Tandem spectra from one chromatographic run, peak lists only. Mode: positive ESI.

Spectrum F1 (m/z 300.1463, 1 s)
268.3091;100%
283.3182;38%
281.3491;32%
225.1341;12%
271.2932;11%
269.2985;11%
216.2607;9%
256.1708;7%
242.0535;6%
106.0903;6%
186.1180;6%
99.1260;4%
190.0424;4%
228.2385;3%
272.9484;2%

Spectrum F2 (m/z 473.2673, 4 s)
455.3358;100%
456.3273;63%
413.3613;61%
297.0241;57%
415.1164;38%
397.0806;34%
414.4373;32%
170.1815;29%
391.0862;29%
136.8877;18%
265.0356;18%
323.1904;11%
357.1669;10%
353.1959;8%
343.1771;7%
428.3710;6%
389.0463;6%
142.8809;4%

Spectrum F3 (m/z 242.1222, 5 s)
107.1122;100%
200.1344;70%
157.0498;32%
195.1217;25%
114.0689;16%
100.0795;12%

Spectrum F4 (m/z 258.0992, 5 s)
258.0972;100%
122.1485;2%
126.9488;2%
124.0904;1%
132.0100;1%
115.0128;1%
169.0236;1%
208.9963;1%

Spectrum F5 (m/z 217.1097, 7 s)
155.1435;100%
199.2128;63%
173.1307;56%
129.1385;18%
175.1643;16%
83.1106;5%
158.0148;4%

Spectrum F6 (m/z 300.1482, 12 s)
268.3167;100%
283.2657;76%
269.1873;46%
216.2008;33%
264.3051;20%
281.2983;17%
273.2359;14%
152.1066;11%
211.0905;10%
212.2412;10%
157.1043;6%
186.2392;4%
241.0031;2%

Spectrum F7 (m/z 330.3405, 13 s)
330.3382;100%
278.3424;1%
218.1135;1%
226.9654;1%
103.9499;1%
269.2678;1%
92.1095;1%

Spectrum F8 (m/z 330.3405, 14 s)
269.2769;100%
272.2557;23%
312.2249;22%
256.7291;21%
238.2266;20%
252.9973;15%
248.2472;14%
268.3059;14%
255.0135;11%
303.2111;9%
237.2975;8%
270.9428;8%
243.3001;8%
118.0982;7%
119.0959;6%
253.9244;4%
288.0297;4%
313.2301;4%
182.1550;4%
302.1652;3%
249.1866;2%

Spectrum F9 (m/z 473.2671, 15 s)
385.2697;100%
455.2854;59%
343.1526;46%
333.1358;45%
388.0341;43%
464.8430;38%
313.2965;38%
355.4299;37%
311.2951;35%
212.2423;34%
271.2847;34%
349.2787;27%
357.9142;26%
253.1590;24%
383.0871;22%
353.2921;21%
415.3043;21%
325.3588;16%
230.2735;15%
356.9217;15%
354.8141;15%
391.1552;14%
412.9734;14%
439.2773;13%
331.1301;13%
388.9619;12%
437.1794;10%
381.2746;8%
164.9395;8%
465.7252;5%
236.9890;3%

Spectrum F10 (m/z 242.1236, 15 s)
225.1458;100%
142.1385;15%
205.0556;11%
206.2222;11%
200.9917;9%
99.9907;6%
223.1074;6%
151.0412;6%
159.9376;6%
183.1390;5%

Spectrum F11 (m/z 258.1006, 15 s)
258.0991;100%
157.8167;2%
173.0784;1%
138.8754;1%
183.8801;1%

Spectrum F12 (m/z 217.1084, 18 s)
199.1386;100%
158.1219;30%
125.1030;10%
111.0921;8%
175.1609;6%
129.9793;3%

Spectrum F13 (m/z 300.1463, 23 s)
282.2965;100%
283.3291;77%
269.3341;17%
71.0804;16%
265.3149;10%
254.2906;8%
180.0963;6%
163.0834;5%
241.1678;4%
186.0888;4%
109.1432;4%
215.2483;3%

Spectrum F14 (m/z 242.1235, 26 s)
224.2721;100%
225.2728;85%
102.1302;43%
142.1346;36%
81.0347;32%
206.1861;19%
85.0145;10%
201.0936;7%

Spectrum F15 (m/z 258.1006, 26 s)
258.0970;100%
238.7906;2%
225.0113;2%

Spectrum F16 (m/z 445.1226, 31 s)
429.1360;100%
385.0486;16%
427.3140;16%
341.1417;15%
363.0532;15%
428.2759;11%
304.9016;7%
362.4080;7%
357.1754;7%
255.1721;6%
409.3535;5%
347.1687;5%
387.2646;4%
328.9382;4%
426.1138;4%
395.1948;3%
307.2783;3%
303.1393;2%

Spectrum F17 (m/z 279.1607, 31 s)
205.1624;100%
149.0873;50%
261.2647;47%
251.3178;31%
137.0478;17%
180.0858;13%
167.0357;10%
204.1591;8%
163.1626;8%
124.0746;8%
218.2589;7%
135.0714;7%
179.1920;7%
119.0953;5%
241.1159;5%
156.8960;5%
109.1368;5%
165.0702;4%
191.2365;4%
237.9532;3%

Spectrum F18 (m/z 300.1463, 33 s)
283.2624;100%
268.2582;94%
282.3474;80%
281.3263;28%
215.0385;17%
241.1652;11%
173.0673;11%
273.0692;10%
265.2128;10%
83.0508;9%
178.0997;9%
189.0768;6%
96.8990;4%
117.0264;4%

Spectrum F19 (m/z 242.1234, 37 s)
207.1280;100%
224.0620;97%
225.2626;87%
211.9352;33%
142.0141;22%

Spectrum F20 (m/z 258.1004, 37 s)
258.0975;100%
223.2487;2%
178.8052;2%
104.9538;2%
238.8281;1%

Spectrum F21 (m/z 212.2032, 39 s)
195.1956;100%
141.0881;91%
179.1006;69%
138.0523;63%
132.1777;23%
109.9987;6%

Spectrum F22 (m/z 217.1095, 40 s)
199.1333;100%
173.1644;98%
155.1109;86%
158.0826;35%
157.1260;22%
147.0694;12%
135.0807;6%
97.0867;2%

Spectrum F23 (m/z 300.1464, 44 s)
283.3083;100%
212.2470;61%
281.1699;24%
220.2057;16%
197.1118;14%
88.1060;11%
123.0493;6%
255.0213;3%

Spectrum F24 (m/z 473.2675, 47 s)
391.0100;100%
437.5363;51%
456.3067;39%
255.0451;34%
294.2487;30%
267.1546;25%
429.4525;22%
143.1030;17%
399.2291;15%
426.8983;14%
260.1991;11%
430.2354;10%
227.2012;6%
388.6964;5%

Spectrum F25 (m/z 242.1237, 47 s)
225.1689;100%
224.2141;49%
167.1134;19%
196.1778;18%
182.2010;9%
128.1680;8%
157.1786;8%
206.1200;4%
108.0983;4%
185.0099;2%

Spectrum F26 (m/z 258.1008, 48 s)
258.0976;100%
144.0333;2%
163.8371;2%
212.1764;2%
187.0000;2%
212.1081;2%
123.1042;1%

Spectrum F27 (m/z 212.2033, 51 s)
152.1951;100%
179.0150;21%
180.1187;19%
184.0991;18%
194.1852;17%
136.0562;16%
139.9565;10%
138.0509;10%
195.2360;9%
154.1891;5%
141.1051;5%

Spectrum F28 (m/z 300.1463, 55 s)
283.2336;100%
282.3451;78%
281.2796;16%
123.0560;6%
196.8590;6%
106.0184;4%
96.0483;4%
86.0507;4%
283.8527;3%

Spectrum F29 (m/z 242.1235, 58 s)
224.2145;100%
225.2074;56%
214.2448;49%
207.2207;25%
168.2124;17%
200.9061;5%

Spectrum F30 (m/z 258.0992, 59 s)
258.0974;100%
232.9896;2%
98.9984;2%
229.9720;1%
246.7778;1%
201.2407;1%
92.0262;1%
185.8018;1%
92.9852;1%
167.9366;1%

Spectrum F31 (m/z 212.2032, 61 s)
152.3018;100%
195.3262;90%
72.1275;59%
86.2067;45%
179.2369;41%
168.3078;27%
136.2538;22%
100.2279;22%
141.2263;22%
153.3082;18%
140.1487;11%
194.2481;7%
126.1781;6%
169.2116;5%

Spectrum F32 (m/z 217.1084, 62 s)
155.0680;100%
173.0622;96%
199.1369;90%
129.1197;24%
114.1019;18%
195.1912;8%
133.1002;7%
107.0687;5%

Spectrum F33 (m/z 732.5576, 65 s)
184.0001;100%
715.2395;12%
650.0038;11%
647.3054;10%
457.3221;7%
460.0275;6%
652.2897;5%
653.4652;4%
697.2756;4%
672.3542;4%
547.3156;3%
562.8671;3%
496.4600;3%
670.9346;3%
718.5960;3%
713.2794;3%
322.9071;2%
563.6457;2%

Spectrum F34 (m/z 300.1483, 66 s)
283.3110;100%
269.2377;24%
151.0565;12%
242.2186;6%
208.1383;6%
212.2240;5%
243.2529;3%

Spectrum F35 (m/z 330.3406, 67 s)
330.3382;100%
186.0584;2%
104.9928;2%
145.1043;2%
269.2673;1%
287.9050;1%
193.8182;1%
219.8512;1%
232.1467;1%
92.9848;1%
199.9842;1%
98.9848;1%
94.9669;1%

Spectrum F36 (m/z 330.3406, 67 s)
269.2855;100%
270.2557;40%
253.1278;36%
312.3157;35%
248.1281;31%
313.1325;30%
302.0859;25%
252.2251;22%
203.2130;18%
213.1331;15%
285.9017;12%
251.0646;12%
207.2663;10%
186.0138;9%
119.0821;7%
175.0253;7%
263.0075;6%
244.9953;5%
205.9252;5%
183.0580;4%
175.9860;4%
300.0345;3%

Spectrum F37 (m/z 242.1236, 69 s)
225.2261;100%
207.2286;32%
196.1857;12%
142.0822;7%

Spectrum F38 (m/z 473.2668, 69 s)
357.1633;100%
391.0647;41%
308.9613;34%
323.1992;20%
351.8205;18%
455.2484;17%
442.9537;16%
456.4717;16%
450.0801;16%
297.6738;15%
415.0435;12%
347.3633;11%
341.2871;10%
361.1991;10%
390.3828;9%
203.1823;8%
387.9480;8%
349.1934;6%
179.1531;6%
339.0936;5%
401.3306;5%
123.1045;4%
429.1455;4%

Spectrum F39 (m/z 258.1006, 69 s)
258.0976;100%
158.8682;2%
131.8246;2%
215.2718;2%

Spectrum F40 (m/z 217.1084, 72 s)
155.1144;100%
199.1136;46%
173.1586;31%
133.0276;10%
147.0155;5%
128.0838;5%
55.0182;3%
158.0870;3%
111.0718;3%

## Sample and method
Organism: Homo sapiens
Acquired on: LTQ Orbitrap Velos
Treatment: viral protein NSP12 plasmid
Strain: HEK293T
Material: cells
Time: 48 h
Dataset: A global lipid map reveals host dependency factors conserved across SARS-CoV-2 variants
